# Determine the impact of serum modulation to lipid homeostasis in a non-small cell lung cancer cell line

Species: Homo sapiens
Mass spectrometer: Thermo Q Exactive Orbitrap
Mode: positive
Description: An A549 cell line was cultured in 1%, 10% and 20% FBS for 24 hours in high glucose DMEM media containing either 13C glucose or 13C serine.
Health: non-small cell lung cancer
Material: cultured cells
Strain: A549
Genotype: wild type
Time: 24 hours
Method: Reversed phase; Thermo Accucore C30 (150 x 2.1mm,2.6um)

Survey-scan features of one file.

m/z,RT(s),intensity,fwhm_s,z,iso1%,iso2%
1154.872,1107,4.8e5,6,2,107,-
731.560,1107,4.8e5,3,-,-,-
1166.374,1107,4.1e5,7,2,100,-
1171.893,1107,4.0e5,7,-,-,-
218.509,1107,3.2e5,11,-,-,-
1172.395,1107,2.7e5,6,-,-,-
850.552,1107,2.5e5,10,-,-,-
760.326,1107,1.9e5,3,-,-,-
730.537,1107,1.9e5,7,-,-,-
709.555,1107,1.7e5,3,-,-,-
1161.897,1108,3.0e5,8,1,86,-
800.544,1108,2.2e5,15,-,-,-
802.553,1109,4.7e5,14,-,-,-
1161.395,1109,4.5e5,7,-,-,-
1168.880,1109,4.4e5,8,2,88,-
570.571,1109,3.3e5,6,-,-,-
454.336,1109,2.1e5,15,-,-,-
217.745,1109,1.8e5,7,-,-,-
1175.405,1109,1.5e5,9,-,-,-
520.435,1109,1.0e6,15,1,43,-
775.084,1109,7.0e5,8,-,-,-
492.440,1109,5.8e5,10,1,30,-
786.087,1109,5.3e5,11,1,79,-
1172.895,1109,4.0e5,9,1,97,-
807.605,1109,3.4e5,10,-,-,-
1165.871,1109,3.4e5,9,-,-,-
851.664,1109,2.9e5,24,-,-,-
1163.403,1109,2.8e5,6,-,-,-
1173.398,1109,2.8e5,6,2,140,-
712.526,1109,2.8e5,4,-,-,-
732.580,1109,2.4e5,3,-,-,-
552.561,1109,1.7e5,6,-,-,-
790.100,1110,3.4e5,6,-,-,-
1180.885,1110,2.7e5,7,2,86,-
1334.162,1110,2.3e5,3,-,-,-
808.630,1110,1.5e5,3,-,-,-
798.538,1110,9.4e5,12,-,-,-
805.662,1110,5.2e5,20,-,-,-
829.631,1110,3.9e5,9,1,54,-
805.561,1110,3.0e5,14,-,-,-
1178.876,1110,2.6e5,5,2,125,-
200.314,1110,1.9e5,11,-,-,-
202.257,1110,1.8e5,10,-,-,-
367.268,1110,1.7e5,5,-,-,-
704.578,1110,1.4e5,5,-,-,-
827.564,1111,5.3e5,10,-,-,-
798.576,1111,4.9e5,6,1,72,46
803.589,1111,4.7e5,6,1,66,73
1180.387,1111,4.2e5,4,1,55,-
801.582,1111,3.9e5,6,1,70,-
998.682,1111,2.1e5,3,-,-,-
803.555,1111,3.3e5,6,-,-,-
593.560,1111,2.3e5,6,-,-,-
607.390,1111,2.1e5,13,-,-,-
809.675,1111,2.1e5,10,-,-,-
827.624,1112,8.2e5,11,1,52,-
571.303,1112,5.9e5,1106,-,-,-
853.562,1112,2.9e5,5,-,-,-
885.614,1112,2.9e5,5,1,56,-
806.666,1112,2.7e5,13,-,-,-
807.669,1112,2.6e5,12,-,-,-
525.273,1112,2.5e5,24,-,-,-
1147.326,1112,1.5e5,5,-,-,-
824.555,1113,4.8e5,7,1,65,-
693.524,1113,2.9e5,6,-,-,-
1182.392,1113,2.7e5,3,1,109,-
695.531,1113,2.3e5,6,-,-,-
1226.339,1113,1.7e5,5,-,-,-
741.554,1113,8.9e5,8,1,50,-
801.326,1113,7.2e5,5,1,35,-
805.357,1113,6.2e5,6,-,-,-
665.459,1113,4.3e5,10,-,-,-
828.569,1113,2.6e5,11,1,75,-
1097.633,1113,2.6e5,5,1,62,-
382.280,1114,2.8e5,130,-,-,-
501.382,1114,2.4e5,40,-,-,-
743.578,1114,2.4e5,6,-,-,-
908.235,1114,1.3e5,5,-,-,-
692.521,1114,6.3e5,6,-,-,-
798.255,1114,5.2e5,5,-,-,-
778.565,1114,2.6e5,7,-,-,-
411.361,1114,1.7e5,7,-,-,-
281.050,1114,1.7e5,4,-,-,-
388.392,1114,1.5e5,11,-,-,-
552.272,1114,1.5e5,3,-,-,-
923.289,1114,1.4e5,5,-,-,-
322.077,1114,1.2e5,5,-,-,-
804.659,1115,4.5e5,11,-,-,-
672.488,1115,3.0e5,12,-,-,-
799.094,1115,2.5e5,7,-,-,-
267.171,1115,2.2e5,7,-,-,-
781.574,1115,2.1e5,9,-,-,-
625.236,1115,1.9e5,12,-,-,-
779.568,1115,4.9e5,6,-,-,-
877.680,1115,2.1e5,8,-,-,-
590.562,1115,1.9e5,6,-,-,-
873.667,1116,4.4e5,7,1,58,67
848.555,1116,2.8e5,7,1,59,-
872.664,1116,2.1e5,10,-,-,-
338.216,1116,1.7e5,5,-,-,-
587.552,1116,1.6e5,6,-,-,-
580.528,1117,1.1e6,8,1,55,-
740.520,1117,9.4e5,7,1,41,18
743.530,1117,7.2e5,7,-,-,-
869.654,1117,6.5e5,13,1,50,-
835.590,1117,6.1e5,7,-,-,-
624.235,1117,4.6e5,8,-,-,-
846.650,1117,3.9e5,15,-,-,-
710.588,1117,2.4e5,12,1,66,-
559.425,1117,2.1e5,118,-,-,-
853.673,1117,2.1e5,5,-,-,-
463.130,1117,1.8e5,4,-,-,-
620.565,1117,1.4e5,3,-,-,-
715.605,1117,1.3e5,5,-,-,-
776.557,1117,7.0e5,7,1,49,-
849.660,1117,4.7e5,9,1,54,-
757.569,1117,3.7e5,3,-,-,-
588.555,1117,3.2e5,7,-,-,-
584.541,1117,2.5e5,7,-,-,-
586.548,1117,2.4e5,8,-,-,-
583.538,1117,2.2e5,8,-,-,-
759.575,1118,6.4e5,6,-,-,-
827.655,1118,6.2e5,8,1,42,-
806.605,1118,4.0e5,12,-,-,-
858.596,1118,3.9e5,8,1,42,-
772.525,1118,3.2e5,4,1,39,-
780.552,1118,2.4e5,10,-,-,-
609.523,1118,2.0e5,5,-,-,-
477.477,1118,1.9e5,5,-,-,-
704.578,1118,1.8e5,25,-,-,-
512.415,1118,1.4e5,10,-,-,-
709.583,1118,5.4e5,10,-,-,-
861.668,1118,4.4e5,7,1,41,-
871.660,1118,3.8e5,9,-,-,-
737.606,1118,3.0e5,7,-,-,-
775.535,1118,2.6e5,3,-,-,-
372.318,1118,1.4e5,5,-,-,-
717.611,1118,1.2e5,3,-,-,-
844.642,1119,5.7e5,8,-,-,-
759.606,1119,5.7e5,15,-,-,-
894.666,1119,5.4e5,9,-,-,-
609.554,1119,2.3e5,3,-,-,-
713.597,1119,1.7e5,7,-,-,-
791.342,1119,1.1e6,5,1,33,-
891.657,1119,8.4e5,9,1,58,-
888.647,1119,4.8e5,13,1,71,78
691.536,1119,3.4e5,7,1,43,-
757.597,1120,9.0e5,8,-,-,-
688.527,1120,8.0e5,8,1,58,-
741.620,1120,1.6e5,6,-,-,-
895.670,1121,4.8e5,11,1,38,29
735.599,1121,1.0e6,17,1,48,-
756.613,1121,1.0e6,11,-,-,-
893.663,1121,8.9e5,10,-,-,-
498.363,1121,3.3e5,974,-,-,-
356.069,1121,1.2e5,13,-,-,-
759.624,1122,8.7e5,10,-,-,-
908.236,1122,1.6e5,3,-,-,-
367.268,1122,1.3e5,7,-,-,-
758.621,1122,6.0e5,11,-,-,-
714.542,1122,4.5e5,8,1,46,-
745.207,1122,2.6e5,9,-,-,-
634.558,1122,2.0e5,6,-,-,-
630.331,1122,1.6e5,17,-,-,-
637.567,1122,1.6e5,3,-,-,-
572.488,1122,1.4e5,7,-,-,-
1006.651,1122,1.3e5,6,-,-,-
556.441,1122,1.2e5,12,-,-,-
666.638,1123,2.7e5,8,-,-,-
617.466,1123,2.7e5,120,-,-,-
636.565,1123,2.1e5,6,-,-,-
638.571,1123,1.9e5,7,-,-,-
800.568,1123,1.3e5,4,-,-,-
696.650,1123,8.0e5,7,1,55,-
785.615,1123,5.5e5,12,-,-,-
635.562,1123,1.9e5,6,-,-,-
341.304,1123,1.8e5,5,-,-,-
790.559,1124,8.0e5,11,1,58,-
521.503,1124,7.7e5,20,1,30,-
540.534,1124,4.9e5,5,-,-,-
744.206,1124,3.5e5,6,-,-,-
806.509,1124,3.0e5,8,1,66,-
541.538,1124,2.9e5,5,-,-,-
853.640,1124,2.3e5,15,-,-,-
343.295,1124,2.1e5,66,-,-,-
848.630,1124,1.6e5,5,-,-,-
972.248,1124,1.5e5,32,-,-,-
888.442,1124,1.2e5,8,-,-,-
855.648,1124,1.6e5,9,-,-,-
704.210,1124,1.5e5,7,-,-,-
371.326,1124,1.4e5,21,-,-,-
419.315,1124,1.2e5,13,-,-,-
828.641,1125,3.7e5,7,-,-,-
1041.336,1125,2.3e5,5,1,74,55
1040.335,1125,2.1e5,6,-,-,-
805.607,1125,1.7e5,9,-,-,-
605.551,1125,1.6e5,7,-,-,-
708.511,1125,1.5e5,33,-,-,-
505.509,1125,1.4e5,4,-,-,-
816.551,1125,1.4e5,3,-,-,-
801.570,1125,1.3e5,4,-,-,-
956.847,1125,1.3e5,5,-,-,-
801.591,1126,2.3e5,9,-,-,-
803.598,1126,1.9e5,5,1,78,-
712.608,1126,1.9e5,9,-,-,-
809.623,1126,1.9e5,24,-,-,-
793.568,1127,5.2e5,14,-,-,-
812.517,1127,5.1e5,10,1,46,-
552.273,1127,1.1e5,4,-,-,-
852.633,1127,2.4e5,10,-,-,-
741.650,1127,1.3e5,7,-,-,-
743.656,1127,1.2e5,3,-,-,-
614.179,1127,1.2e5,25,-,-,-
540.503,1128,1.1e6,5,1,37,-
798.600,1128,5.4e5,12,-,-,-
574.534,1128,1.7e5,5,-,-,-
406.138,1128,1.2e5,15,-,-,-
698.360,1128,1.0e5,8,-,-,-
1057.275,1128,2.9e5,10,-,-,-
341.100,1128,1.3e5,13,-,-,-
332.320,1129,5.6e5,6,-,-,-
288.258,1129,3.4e5,5,-,-,-
851.630,1129,3.1e5,11,-,-,-
696.686,1129,1.2e5,8,-,-,-
342.108,1129,1.0e5,10,-,-,-
596.470,1130,2.6e5,5,-,-,-
754.588,1130,2.0e5,6,-,-,-
809.652,1131,1.0e6,12,-,-,-
808.620,1131,2.6e5,24,-,-,-
848.613,1131,2.5e5,7,-,-,-
686.556,1131,2.2e5,14,-,-,-
793.603,1131,1.5e5,6,-,-,-
535.545,1131,1.1e5,3,-,-,-
788.517,1131,1.1e5,3,-,-,-
559.517,1131,1.4e5,5,-,-,-
254.161,1131,1.1e5,10,-,-,-
282.279,1131,1.1e5,3,-,-,-
1056.274,1132,2.9e5,10,-,-,-
819.608,1133,1.0e6,9,-,-,-
810.654,1133,5.5e5,7,1,56,-
759.582,1133,4.4e5,5,-,-,-
1058.274,1133,2.3e5,12,1,78,-
661.550,1133,4.2e5,6,1,53,20
667.570,1133,1.6e5,5,-,-,-
685.436,1133,1.6e5,15,-,-,-
666.505,1133,1.3e5,5,-,-,-
671.584,1133,1.1e5,5,-,-,-
756.554,1134,4.4e5,6,1,43,-
748.527,1134,3.3e5,7,1,48,-
761.626,1134,6.7e5,8,1,39,-
669.577,1134,1.5e5,6,-,-,-
1220.343,1134,1.2e5,7,-,-,-
750.592,1135,8.7e5,9,-,-,-
745.622,1135,2.9e5,3,-,-,-
553.368,1135,2.8e5,9,-,-,-
560.470,1135,2.4e5,7,-,-,-
540.534,1135,2.4e5,6,-,-,-
807.617,1135,1.3e5,8,-,-,-
687.566,1135,6.2e5,6,1,49,18
692.521,1135,1.7e5,6,-,-,-
730.615,1137,7.8e5,8,1,48,-
798.540,1137,5.7e5,6,1,46,-
801.551,1137,3.3e5,7,1,64,-
791.654,1137,3.1e5,9,1,29,-
725.163,1137,1.7e5,10,-,-,-
684.555,1137,1.5e5,10,-,-,-
554.372,1137,1.1e5,5,-,-,-
556.441,1137,1.0e5,12,-,-,-
822.598,1137,4.8e5,8,-,-,-
825.605,1137,3.9e5,7,1,40,-
849.668,1137,3.6e5,9,1,50,81
503.107,1137,3.0e5,10,-,-,-
692.691,1137,1.8e5,9,-,-,-
415.036,1137,1.4e5,9,-,-,-
709.548,1137,1.1e5,5,-,-,-
749.607,1138,4.7e5,3,-,-,-
860.614,1138,1.9e5,10,-,-,-
359.028,1138,1.3e5,7,-,-,-
996.308,1138,1.4e5,5,-,-,-
726.163,1138,1.2e5,3,-,-,-
888.443,1138,1.2e5,8,-,-,-
443.340,1138,1.1e5,5,-,-,-
740.558,1139,8.0e5,15,-,-,-
750.611,1139,5.0e5,3,1,66,78
782.641,1139,3.5e5,6,-,-,-
823.599,1139,2.8e5,10,-,-,-
755.628,1139,2.7e5,4,1,66,-
732.622,1139,2.4e5,7,-,-,-
706.538,1139,2.2e5,8,-,-,-
829.672,1139,2.2e5,12,1,49,-
792.587,1139,6.0e5,14,-,-,-
847.662,1139,3.3e5,11,1,63,-
754.625,1139,3.2e5,5,-,-,-
808.643,1139,2.4e5,15,-,-,-
846.636,1139,1.8e5,32,-,-,-
782.545,1139,1.4e5,5,-,-,-
367.269,1139,1.3e5,18,-,-,-
852.678,1139,1.2e5,5,-,-,-
820.584,1140,1.6e5,4,-,-,-
853.681,1140,1.6e5,9,-,-,-
369.351,1140,1.2e5,6,-,-,-
596.566,1141,2.7e5,8,-,-,-
285.100,1141,1.4e5,22,-,-,-
758.569,1141,1.1e6,9,1,66,-
773.615,1141,1.1e6,6,-,-,-
754.536,1141,2.7e5,7,1,54,-
757.547,1141,2.0e5,7,-,-,-
679.537,1141,1.8e5,6,1,59,-
594.545,1141,1.8e5,6,-,-,-
828.669,1142,3.4e5,13,-,-,-
591.534,1142,2.1e5,7,1,47,-
676.527,1142,2.1e5,8,1,66,-
685.557,1142,1.2e5,5,-,-,-
329.211,1142,1.1e5,6,-,-,-
775.588,1142,4.8e5,5,-,-,-
652.660,1142,3.8e5,8,1,45,-
793.590,1142,2.6e5,12,-,-,-
898.250,1142,2.6e5,5,-,-,-
739.577,1142,1.7e5,5,-,-,-
419.315,1142,1.3e5,11,-,-,-
798.657,1142,1.3e5,7,-,-,-
223.096,1142,1.2e5,21,-,-,-
380.241,1142,1.2e5,33,-,-,-
882.276,1143,6.9e5,5,1,40,-
920.352,1143,4.1e5,5,-,-,-
477.477,1143,2.5e5,35,-,-,-
792.550,1143,2.4e5,7,1,41,-
1197.629,1143,2.0e5,5,1,67,-
563.533,1143,1.4e5,18,-,-,-
360.323,1143,1.3e5,18,-,-,-
355.368,1143,1.2e5,9,-,-,-
269.189,1143,1.1e5,7,-,-,-
310.143,1143,1.1e5,6,-,-,-
235.119,1143,1.1e5,13,-,-,-
249.133,1143,1.1e5,18,-,-,-
824.616,1143,9.8e5,11,-,-,-
715.587,1143,7.2e5,7,1,38,46
727.535,1143,6.7e5,7,-,-,-
905.353,1143,3.1e5,6,1,37,-
629.550,1143,1.7e5,7,-,-,-
813.659,1143,1.6e5,5,-,-,-
565.538,1143,1.3e5,6,-,-,-
481.157,1143,1.0e5,4,-,-,-
746.509,1144,3.5e5,3,-,-,-
561.524,1145,6.6e5,7,1,40,-
750.541,1145,5.9e5,6,1,48,-
339.289,1145,1.8e5,11,-,-,-
740.501,1145,1.1e5,3,-,-,-
743.668,1145,2.7e5,9,-,-,-
605.622,1145,2.3e5,7,-,-,-
743.602,1145,2.2e5,14,-,-,-
622.649,1146,4.2e5,7,1,46,-
816.589,1146,3.4e5,13,1,66,-
564.535,1146,2.1e5,8,-,-,-
825.620,1146,4.6e5,10,-,-,-
571.553,1146,1.8e5,5,-,-,-
573.559,1146,1.8e5,4,-,-,-
315.195,1146,1.4e5,20,-,-,-
612.163,1146,1.3e5,21,-,-,-
299.200,1146,1.3e5,29,-,-,-
406.138,1146,1.3e5,17,-,-,-
699.596,1146,1.2e5,7,-,-,-
563.464,1146,1.1e5,5,-,-,-
742.574,1147,4.8e5,14,1,53,-
850.632,1147,2.8e5,15,-,-,-
558.508,1147,2.8e5,7,-,-,-
523.472,1147,2.1e5,9,-,-,-
565.533,1147,1.8e5,5,-,-,-
254.161,1147,1.4e5,20,-,-,-
356.068,1147,1.4e5,25,-,-,-
698.361,1147,1.3e5,15,-,-,-
1036.262,1147,1.3e5,13,-,-,-
566.537,1147,1.3e5,5,-,-,-
248.059,1147,1.2e5,14,-,-,-
869.663,1147,7.8e5,28,-,-,-
783.571,1147,6.8e5,7,-,-,-
739.654,1147,5.9e5,10,1,41,64
831.648,1147,3.2e5,17,1,40,-
763.661,1147,3.2e5,13,1,45,-
762.657,1147,3.0e5,10,-,-,-
569.545,1147,2.7e5,5,-,-,-
874.309,1147,2.4e5,5,-,-,-
567.539,1147,2.2e5,5,-,-,-
670.562,1147,2.1e5,17,-,-,-
288.252,1147,1.2e5,3,-,-,-
793.524,1147,1.2e5,3,-,-,-
777.638,1148,5.5e5,9,-,-,-
891.336,1148,2.7e5,4,-,-,-
700.572,1148,1.9e5,20,-,-,-
373.097,1148,1.5e5,36,-,-,-
575.566,1148,1.2e5,3,-,-,-
698.255,1149,6.5e5,6,1,58,38
734.638,1149,6.4e5,11,-,-,-
597.568,1149,4.0e5,6,1,31,-
342.299,1149,2.8e5,7,-,-,-
392.292,1149,2.5e5,6,-,-,-
872.674,1149,2.3e5,14,-,-,-
637.550,1149,2.2e5,7,-,-,-
313.273,1149,1.6e5,12,-,-,-
780.211,1149,1.6e5,18,-,-,-
